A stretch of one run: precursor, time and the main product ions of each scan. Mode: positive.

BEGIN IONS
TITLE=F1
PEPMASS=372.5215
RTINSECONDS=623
355.397 7
354.342 31
354.024 3
353.255 4
337.044 3
336.250 12
311.333 3
309.130 3
301.313 19
300.271 100
299.366 3
283.255 5
282.303 43
265.113 8
251.084 2
233.209 3
227.276 3
117.070 7
END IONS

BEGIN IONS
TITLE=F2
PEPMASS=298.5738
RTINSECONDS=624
282.155 32
281.201 47
279.783 15
279.175 91
278.195 100
257.175 11
256.159 17
255.057 23
251.129 15
242.178 18
240.996 10
239.025 14
237.147 14
227.222 15
207.053 11
181.022 11
158.166 26
150.108 11
END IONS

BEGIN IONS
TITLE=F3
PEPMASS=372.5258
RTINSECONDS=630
355.310 46
355.061 41
354.281 61
353.229 71
337.211 20
336.384 12
335.226 18
311.173 10
310.327 15
301.168 15
300.260 100
284.180 26
283.261 56
282.235 27
281.994 10
268.228 10
255.197 16
241.186 10
END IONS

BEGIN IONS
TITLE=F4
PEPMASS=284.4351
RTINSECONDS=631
279.840 9
266.053 24
265.312 6
265.085 68
259.832 9
255.114 12
247.228 54
241.176 7
240.139 79
227.272 19
219.272 62
213.232 100
199.048 5
189.053 22
185.115 32
183.113 9
170.116 5
137.083 5
END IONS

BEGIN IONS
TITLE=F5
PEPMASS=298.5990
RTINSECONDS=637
281.114 10
280.209 41
279.072 56
268.270 16
261.177 32
213.147 100
END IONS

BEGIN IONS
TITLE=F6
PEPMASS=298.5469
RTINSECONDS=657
281.164 5
280.208 40
279.155 100
278.163 4
271.084 4
262.183 6
261.186 30
255.078 5
244.138 5
243.251 31
234.277 7
233.264 63
187.098 4
178.209 4
169.138 4
151.032 6
137.183 4
108.958 4
END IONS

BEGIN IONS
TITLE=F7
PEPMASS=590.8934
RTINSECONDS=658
575.065 8
574.360 47
573.294 100
572.180 14
571.238 14
562.095 4
545.092 5
529.357 9
477.215 4
469.378 5
447.193 11
371.158 49
353.141 4
336.080 6
335.182 8
292.217 5
291.157 7
259.059 4
END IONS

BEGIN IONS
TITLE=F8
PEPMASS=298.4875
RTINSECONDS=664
281.122 48
280.258 99
279.277 100
278.996 72
278.206 28
270.959 15
263.173 25
261.200 35
254.959 18
252.246 33
235.272 18
233.244 20
233.053 24
226.176 27
222.178 29
199.194 29
185.960 15
161.186 23
END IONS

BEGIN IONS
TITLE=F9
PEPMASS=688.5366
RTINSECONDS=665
672.337 19
671.379 100
670.364 4
669.429 11
668.441 14
627.407 6
583.328 3
539.416 2
504.278 4
503.252 17
451.292 3
441.219 4
353.121 3
309.144 4
301.157 12
265.123 5
257.231 8
221.077 6
END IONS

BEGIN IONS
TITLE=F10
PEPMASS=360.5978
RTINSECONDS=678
342.300 4
341.258 26
340.338 4
301.160 4
285.171 2
275.033 3
269.304 18
268.307 100
231.175 6
213.116 3
END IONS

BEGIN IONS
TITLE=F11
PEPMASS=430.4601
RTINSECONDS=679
412.311 7
411.267 18
393.228 2
329.101 2
312.263 20
311.282 100
310.296 3
309.275 6
END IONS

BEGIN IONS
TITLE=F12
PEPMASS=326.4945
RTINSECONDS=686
309.206 13
307.250 16
307.021 10
306.102 18
299.334 15
277.053 9
274.116 10
272.866 8
265.115 10
256.303 11
250.897 10
241.178 9
187.239 10
186.199 100
184.182 11
144.991 8
128.147 8
111.129 12
END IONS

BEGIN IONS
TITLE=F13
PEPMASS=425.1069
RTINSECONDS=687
408.285 23
407.267 100
406.321 19
405.268 69
389.232 4
387.237 4
379.178 7
365.200 9
307.210 3
299.140 4
283.090 6
281.132 10
264.245 3
263.155 10
245.161 6
240.141 4
239.119 8
135.130 5
END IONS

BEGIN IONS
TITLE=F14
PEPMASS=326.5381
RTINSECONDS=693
309.079 10
308.202 10
307.125 18
297.310 4
289.133 4
285.835 3
282.209 3
270.022 3
244.954 3
241.149 4
240.727 5
239.023 4
221.116 5
215.176 3
213.006 6
191.022 3
187.209 5
186.222 100
END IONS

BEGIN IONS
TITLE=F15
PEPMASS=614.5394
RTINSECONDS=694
598.329 6
597.456 3
597.298 21
596.160 2
595.318 2
416.198 11
415.199 100
371.225 5
327.139 5
309.166 3
221.103 5
177.116 4
END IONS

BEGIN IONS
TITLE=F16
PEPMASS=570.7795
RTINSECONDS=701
554.393 3
554.210 11
553.308 54
552.351 5
535.339 2
373.201 2
372.176 16
371.176 100
328.153 3
315.168 3
283.107 5
265.145 3
221.101 3
177.135 4
END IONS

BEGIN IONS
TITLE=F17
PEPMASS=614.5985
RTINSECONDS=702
605.314 3
604.819 3
598.330 19
597.328 92
596.371 4
596.165 7
595.341 7
578.240 6
555.438 4
416.337 11
415.206 100
371.107 4
333.146 3
327.145 7
315.119 4
271.037 3
221.093 5
177.098 5
END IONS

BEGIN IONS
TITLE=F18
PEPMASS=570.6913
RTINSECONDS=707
555.418 2
555.164 2
554.331 24
553.366 100
465.369 3
421.224 2
372.188 4
371.197 18
315.260 5
315.019 3
283.123 2
271.180 5
265.147 2
177.073 2
END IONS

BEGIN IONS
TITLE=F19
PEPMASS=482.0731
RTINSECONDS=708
466.262 22
465.275 100
464.815 11
464.259 4
463.265 8
462.286 2
421.303 5
356.232 6
355.194 15
284.157 7
283.167 41
177.098 2
END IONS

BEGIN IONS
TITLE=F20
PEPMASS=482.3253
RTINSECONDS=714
466.230 20
465.338 100
464.272 7
283.127 13
END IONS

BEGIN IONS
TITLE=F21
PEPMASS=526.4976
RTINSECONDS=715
511.302 5
510.286 30
509.310 100
507.217 5
495.285 2
485.024 3
480.983 2
465.264 4
393.264 4
375.262 2
328.153 4
327.157 39
316.117 3
315.131 4
283.211 2
271.184 3
265.075 2
177.049 4
END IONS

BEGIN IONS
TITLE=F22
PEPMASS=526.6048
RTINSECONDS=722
510.308 21
509.313 100
508.246 5
507.190 4
482.364 2
481.227 4
433.269 3
422.299 3
421.405 3
385.172 4
363.280 3
328.189 11
327.181 56
319.235 3
315.294 5
221.109 3
177.100 6
151.071 2
END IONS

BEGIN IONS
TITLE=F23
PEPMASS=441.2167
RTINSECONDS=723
424.322 17
423.297 42
422.329 100
421.286 83
412.444 8
405.271 15
404.169 5
395.287 5
394.305 13
393.238 20
375.245 6
325.175 5
315.116 19
299.176 7
297.117 8
279.024 6
277.158 7
271.192 5
END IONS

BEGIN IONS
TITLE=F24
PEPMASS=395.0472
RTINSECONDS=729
378.281 25
377.291 100
375.293 25
351.133 10
337.191 11
335.283 8
325.236 16
312.200 15
311.188 73
307.224 22
293.205 32
283.213 9
271.147 7
269.172 28
267.149 14
251.172 28
241.171 13
237.091 7
END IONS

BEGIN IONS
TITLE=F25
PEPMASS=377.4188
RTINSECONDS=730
360.742 9
358.255 9
331.161 10
293.180 18
253.133 36
251.254 11
251.053 40
211.157 12
199.090 9
197.119 28
195.057 47
185.036 10
177.100 9
171.116 100
159.117 72
158.134 11
157.099 55
142.093 15
END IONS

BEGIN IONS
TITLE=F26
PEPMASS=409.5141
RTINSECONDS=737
392.304 17
391.264 57
321.164 8
293.191 7
285.177 12
283.109 6
281.239 7
270.155 30
269.156 100
267.167 11
265.127 11
251.169 19
245.093 8
225.140 9
212.142 15
211.154 86
199.073 13
195.060 10
END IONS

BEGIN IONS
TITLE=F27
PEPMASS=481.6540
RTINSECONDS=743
466.388 3
465.321 22
464.262 10
463.204 3
462.241 2
453.342 100
410.168 2
407.163 6
356.153 19
355.208 99
283.165 8
END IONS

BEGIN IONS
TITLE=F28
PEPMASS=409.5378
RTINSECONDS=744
393.262 4
392.261 21
391.856 4
391.219 100
390.223 11
351.294 4
336.117 5
285.166 3
283.106 6
270.153 3
269.160 26
267.151 8
265.099 3
212.085 4
211.140 18
197.121 3
195.083 6
190.050 4
END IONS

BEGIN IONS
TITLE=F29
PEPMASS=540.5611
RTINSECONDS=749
524.323 27
523.340 100
522.552 3
329.278 4
328.989 3
327.177 11
285.251 5
END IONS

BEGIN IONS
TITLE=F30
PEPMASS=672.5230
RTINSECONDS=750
656.364 25
655.425 99
654.809 18
654.386 95
653.821 16
653.382 35
653.152 24
652.517 17
637.354 13
635.435 28
614.216 100
613.706 17
521.204 18
459.228 31
431.157 14
371.224 20
353.192 19
334.146 93
END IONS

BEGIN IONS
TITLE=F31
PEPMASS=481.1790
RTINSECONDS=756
465.320 30
464.273 9
463.336 3
463.248 16
462.214 34
461.230 100
444.187 11
443.214 38
435.175 4
434.255 9
433.251 20
356.220 4
355.245 14
319.100 5
318.131 5
303.054 7
283.136 19
267.162 3
END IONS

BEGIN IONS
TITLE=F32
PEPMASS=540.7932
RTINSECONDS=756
524.342 42
523.347 100
522.328 13
522.021 5
507.343 5
493.245 6
327.165 46
283.173 11
263.225 14
262.037 5
247.996 8
245.225 5
230.063 5
221.077 7
220.165 6
208.046 6
177.119 6
161.053 7
END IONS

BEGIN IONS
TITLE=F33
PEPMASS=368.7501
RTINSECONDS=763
351.247 77
349.341 49
349.156 43
344.698 52
327.128 100
326.116 42
323.296 43
322.116 38
309.194 68
273.104 32
267.038 31
263.115 34
241.080 37
228.178 47
227.103 52
225.082 56
191.139 68
161.206 52
END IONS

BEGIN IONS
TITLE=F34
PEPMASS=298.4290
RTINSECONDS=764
281.303 23
279.250 100
278.179 21
270.243 26
261.193 52
242.185 33
241.115 18
229.178 33
228.179 19
212.159 35
198.897 35
195.115 47
187.182 67
185.928 24
176.084 34
167.053 26
125.116 52
121.025 79
END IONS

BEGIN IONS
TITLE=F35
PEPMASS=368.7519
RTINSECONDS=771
351.162 26
350.352 57
350.104 36
349.230 63
345.869 33
345.428 23
344.703 24
326.959 28
326.747 23
324.221 100
321.264 51
298.858 38
283.178 23
268.022 32
255.091 21
246.991 22
214.990 32
194.991 31
END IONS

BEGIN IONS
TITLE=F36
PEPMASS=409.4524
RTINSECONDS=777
392.309 7
392.084 9
391.266 100
373.258 6
365.254 18
362.267 10
351.241 6
285.125 41
284.187 44
283.173 24
268.175 6
267.166 32
266.120 12
265.107 6
250.155 13
249.163 11
221.153 7
209.108 7
END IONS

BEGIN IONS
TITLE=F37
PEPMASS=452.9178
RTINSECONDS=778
435.282 49
434.783 12
433.844 17
433.335 17
432.885 14
432.148 16
431.811 14
431.225 13
413.238 100
411.198 91
410.193 33
341.219 15
339.288 12
325.143 57
313.391 15
311.198 18
309.155 77
295.122 32
END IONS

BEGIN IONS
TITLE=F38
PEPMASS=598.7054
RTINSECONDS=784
582.409 5
582.243 16
581.370 100
580.460 3
537.298 2
493.291 5
372.181 4
371.243 15
343.258 6
327.217 4
309.112 3
299.220 7
265.125 5
177.085 2
END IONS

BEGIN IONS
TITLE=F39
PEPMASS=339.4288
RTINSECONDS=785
337.874 5
322.104 17
321.355 100
320.652 7
320.304 10
319.931 6
319.366 5
310.117 6
304.208 6
303.344 13
296.284 14
255.117 8
253.303 5
239.147 5
214.115 9
195.209 8
155.061 8
135.055 6
END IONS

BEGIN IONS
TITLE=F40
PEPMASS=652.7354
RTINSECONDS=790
636.236 9
635.320 48
353.308 3
310.270 20
309.286 100
END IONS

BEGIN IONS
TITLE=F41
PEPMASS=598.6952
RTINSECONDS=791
583.328 4
582.331 24
581.328 100
580.689 6
580.334 5
579.327 6
563.264 4
537.385 4
493.329 5
481.302 4
479.297 7
457.341 4
415.200 10
372.187 4
371.200 23
343.080 3
299.019 4
177.034 7
END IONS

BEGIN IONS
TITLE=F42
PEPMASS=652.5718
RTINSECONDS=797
636.255 14
635.285 60
634.281 12
633.342 6
617.321 7
615.399 8
607.273 14
606.186 66
605.847 7
605.306 6
605.055 12
506.297 6
435.179 7
383.355 6
353.282 6
310.330 16
309.259 100
297.185 6
END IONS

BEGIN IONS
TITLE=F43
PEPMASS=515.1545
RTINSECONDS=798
506.310 4
505.783 11
505.291 45
504.824 100
499.453 3
496.300 3
436.256 5
435.310 19
411.300 5
396.304 11
395.302 79
393.317 3
391.203 3
384.142 5
347.307 6
284.262 8
265.847 3
221.094 4
END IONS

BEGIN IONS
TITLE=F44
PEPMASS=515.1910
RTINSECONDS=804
506.096 16
505.356 37
504.817 100
498.259 16
497.407 21
497.174 18
496.309 52
495.416 18
495.183 19
481.288 16
477.260 19
455.268 15
435.387 34
395.364 70
327.158 22
284.282 17
283.281 31
256.197 40
END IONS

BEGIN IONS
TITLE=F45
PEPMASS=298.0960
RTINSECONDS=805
292.334 28
280.109 76
279.175 100
278.099 91
256.148 35
245.303 27
241.102 68
239.146 41
225.201 43
211.135 55
200.178 52
187.049 34
184.143 61
182.116 34
169.178 31
148.066 43
139.182 26
134.060 31
END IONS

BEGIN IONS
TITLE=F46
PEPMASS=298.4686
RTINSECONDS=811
281.054 39
279.089 54
256.264 56
253.169 86
252.792 55
238.146 97
235.054 100
201.000 38
197.147 56
187.053 60
184.084 54
180.042 40
170.991 46
133.009 43
131.075 48
130.158 38
123.054 65
111.147 43
END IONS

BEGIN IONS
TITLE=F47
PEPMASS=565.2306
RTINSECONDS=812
548.333 8
547.231 10
509.077 6
507.247 15
489.280 7
469.118 5
433.254 16
415.169 10
397.101 5
387.732 19
387.242 100
386.263 9
385.766 7
342.308 8
341.328 62
283.329 5
282.292 15
281.333 26
END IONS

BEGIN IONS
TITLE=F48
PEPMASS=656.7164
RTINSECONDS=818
640.395 16
639.400 100
638.580 16
638.145 3
595.422 8
552.396 3
551.374 4
507.379 3
416.184 4
415.338 8
415.177 11
357.190 6
353.178 2
315.213 3
313.227 9
312.954 3
283.211 6
265.171 3
END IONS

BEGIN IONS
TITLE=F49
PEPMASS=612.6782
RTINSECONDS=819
596.362 19
595.371 100
551.243 4
507.360 6
415.172 3
372.169 3
371.195 11
357.221 8
313.293 8
307.364 3
265.169 2
177.047 4
END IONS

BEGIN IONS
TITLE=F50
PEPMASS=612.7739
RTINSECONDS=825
597.306 8
596.368 18
595.362 100
594.367 9
551.277 6
415.284 12
371.194 9
357.100 13
356.018 20
355.018 8
313.052 6
309.223 7
307.333 26
284.228 13
283.278 69
257.154 11
256.191 8
255.239 69
END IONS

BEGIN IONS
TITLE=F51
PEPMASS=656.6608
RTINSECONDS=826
641.425 13
640.315 62
639.383 100
638.472 32
637.369 11
636.333 10
619.391 12
467.369 18
459.107 18
439.235 10
438.208 11
415.184 23
383.222 31
369.280 10
313.371 10
307.229 9
283.233 10
221.070 17
END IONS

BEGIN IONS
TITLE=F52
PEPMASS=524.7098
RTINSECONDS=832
509.312 30
508.925 3
508.336 33
507.336 100
506.366 5
505.393 4
491.170 5
483.139 5
479.201 5
467.380 7
464.263 3
463.333 4
327.197 37
313.200 4
284.122 3
283.086 8
282.214 3
270.273 40
END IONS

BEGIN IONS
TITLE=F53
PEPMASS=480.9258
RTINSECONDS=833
465.282 56
464.365 28
463.340 100
462.566 4
462.160 5
435.116 3
423.337 5
399.219 2
295.174 3
283.137 32
256.268 2
239.058 3
227.197 3
177.077 5
END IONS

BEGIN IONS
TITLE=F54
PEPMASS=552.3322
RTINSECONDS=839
537.401 2
535.399 10
534.416 22
533.352 33
515.250 2
477.387 3
301.250 3
300.253 19
297.319 21
296.303 100
283.250 4
282.298 5
END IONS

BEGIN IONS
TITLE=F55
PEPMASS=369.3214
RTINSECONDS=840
352.237 19
351.204 46
349.322 53
333.241 22
324.265 30
323.255 100
309.200 25
273.169 21
271.246 25
270.206 45
269.203 60
255.189 31
245.113 27
241.169 22
229.224 33
227.166 36
199.149 24
187.134 21
END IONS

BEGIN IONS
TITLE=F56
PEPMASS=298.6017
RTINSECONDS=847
282.272 47
280.897 16
280.182 43
279.892 25
279.241 78
279.043 26
270.209 29
268.203 35
263.022 19
256.291 100
239.147 21
227.223 21
223.028 19
203.147 20
195.021 16
182.022 28
175.062 17
101.102 27
END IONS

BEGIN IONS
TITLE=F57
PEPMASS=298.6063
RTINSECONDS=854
284.835 11
280.239 20
279.305 17
256.240 9
255.119 34
254.250 100
252.957 15
242.928 20
240.209 10
239.272 9
224.157 14
219.748 12
209.053 20
199.053 11
186.976 10
163.053 20
148.991 12
147.178 9
END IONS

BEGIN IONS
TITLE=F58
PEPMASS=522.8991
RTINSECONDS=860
504.541 2
299.325 17
298.734 3
298.333 100
296.344 5
270.297 78
268.251 4
END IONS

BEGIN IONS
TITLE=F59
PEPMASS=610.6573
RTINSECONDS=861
414.947 2
370.999 2
357.048 11
356.023 33
355.033 100
284.962 7
269.886 3
268.956 16
END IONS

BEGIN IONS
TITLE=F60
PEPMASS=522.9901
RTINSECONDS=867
507.337 15
505.414 14
505.121 10
504.186 19
439.254 5
389.465 7
373.147 8
315.274 8
311.234 8
298.369 89
271.338 21
270.327 100
255.032 7
253.069 5
225.043 10
193.054 5
180.998 7
151.073 37
END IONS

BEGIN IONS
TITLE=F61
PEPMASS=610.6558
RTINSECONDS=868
593.365 3
593.173 5
357.003 13
356.039 30
355.015 100
343.231 2
285.963 2
284.950 8
270.920 4
269.892 4
268.957 12
END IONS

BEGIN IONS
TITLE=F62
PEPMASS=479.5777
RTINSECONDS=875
464.054 14
463.531 18
463.232 74
462.738 10
462.227 29
461.263 100
460.389 31
443.365 11
435.343 12
434.862 12
433.351 31
407.365 11
375.214 10
366.261 10
329.225 18
241.144 10
239.158 22
197.126 86
END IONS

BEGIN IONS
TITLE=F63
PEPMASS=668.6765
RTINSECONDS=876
651.677 12
651.425 10
650.628 35
649.471 10
631.369 14
630.369 15
595.441 13
594.396 55
593.397 60
445.151 10
431.017 10
430.026 45
429.035 100
371.167 25
355.023 22
311.311 51
284.301 9
283.275 41
END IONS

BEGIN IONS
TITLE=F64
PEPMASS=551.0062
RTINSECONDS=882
535.344 14
377.241 2
299.316 20
298.349 100
296.342 4
END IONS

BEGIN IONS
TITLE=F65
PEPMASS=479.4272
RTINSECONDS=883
463.330 100
462.323 68
461.318 97
460.466 11
460.286 21
451.416 8
443.361 20
436.513 8
434.181 11
433.259 21
407.207 12
391.233 8
348.303 9
337.150 11
329.149 13
257.109 8
239.077 9
197.109 24
END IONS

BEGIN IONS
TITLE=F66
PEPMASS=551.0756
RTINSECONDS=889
535.375 100
534.314 3
533.413 4
532.391 4
506.344 2
504.515 2
408.371 2
377.198 3
349.212 3
341.176 2
340.904 2
298.365 93
296.310 6
283.113 4
264.317 3
END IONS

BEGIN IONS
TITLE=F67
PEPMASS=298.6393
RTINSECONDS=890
284.897 61
281.245 29
281.040 22
280.164 42
279.036 40
268.147 36
267.053 47
261.210 95
257.084 27
253.034 23
223.241 47
199.076 79
195.053 44
190.959 24
186.943 100
180.116 73
117.116 25
111.106 25
END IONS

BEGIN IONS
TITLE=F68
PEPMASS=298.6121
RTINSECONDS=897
282.928 32
281.147 30
280.308 63
280.099 39
279.129 62
268.209 27
254.142 57
252.897 61
249.084 23
245.053 29
234.991 28
233.271 27
183.084 38
175.084 30
170.178 100
159.084 42
116.146 24
109.022 29
END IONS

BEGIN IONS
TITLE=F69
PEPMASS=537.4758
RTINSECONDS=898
521.221 14
520.423 13
519.390 23
518.355 12
517.381 9
497.201 11
491.370 13
477.334 5
296.146 4
285.143 5
284.192 5
283.317 4
256.181 17
255.138 100
253.131 8
252.063 5
213.146 9
197.109 17
END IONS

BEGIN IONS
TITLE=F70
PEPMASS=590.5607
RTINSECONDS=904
575.003 4
574.251 21
573.756 6
573.283 98
572.404 11
571.455 5
381.412 3
324.346 19
323.301 100
291.111 2
283.268 4
255.173 3
END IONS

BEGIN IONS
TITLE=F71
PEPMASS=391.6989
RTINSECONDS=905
375.273 16
373.092 42
363.209 15
348.255 16
331.085 24
321.178 15
279.091 22
278.904 17
278.158 15
267.145 43
266.151 99
265.155 58
250.979 46
247.198 14
227.148 14
195.048 61
173.070 38
149.016 100
END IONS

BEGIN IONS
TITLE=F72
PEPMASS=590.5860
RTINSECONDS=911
574.963 6
574.333 23
573.879 10
573.404 10
573.234 98
572.097 5
571.460 6
570.830 2
528.381 2
527.334 3
363.355 2
325.391 3
324.302 29
323.306 100
291.215 2
284.279 3
283.256 6
255.286 11
END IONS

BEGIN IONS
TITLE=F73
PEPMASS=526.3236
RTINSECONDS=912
510.323 31
509.331 90
508.675 6
508.265 8
507.331 16
491.430 4
479.348 3
400.144 3
399.195 11
328.205 13
327.157 100
315.153 8
283.208 7
271.241 5
265.000 3
239.111 5
221.077 6
177.097 4
END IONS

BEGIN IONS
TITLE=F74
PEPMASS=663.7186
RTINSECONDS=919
608.276 30
607.577 4
607.300 100
553.268 7
552.257 39
551.310 93
497.275 7
496.278 20
495.274 30
489.347 3
END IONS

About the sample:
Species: Fungi
Instrument: amaZon X
Study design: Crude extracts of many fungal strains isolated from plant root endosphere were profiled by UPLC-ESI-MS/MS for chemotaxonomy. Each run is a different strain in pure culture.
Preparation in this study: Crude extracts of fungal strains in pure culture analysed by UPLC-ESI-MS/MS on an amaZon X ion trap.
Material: crude extract of pure fungal culture
Method: UPLC-ESI-MS/MS, amaZon X
Setting: root endosphere isolate
Project: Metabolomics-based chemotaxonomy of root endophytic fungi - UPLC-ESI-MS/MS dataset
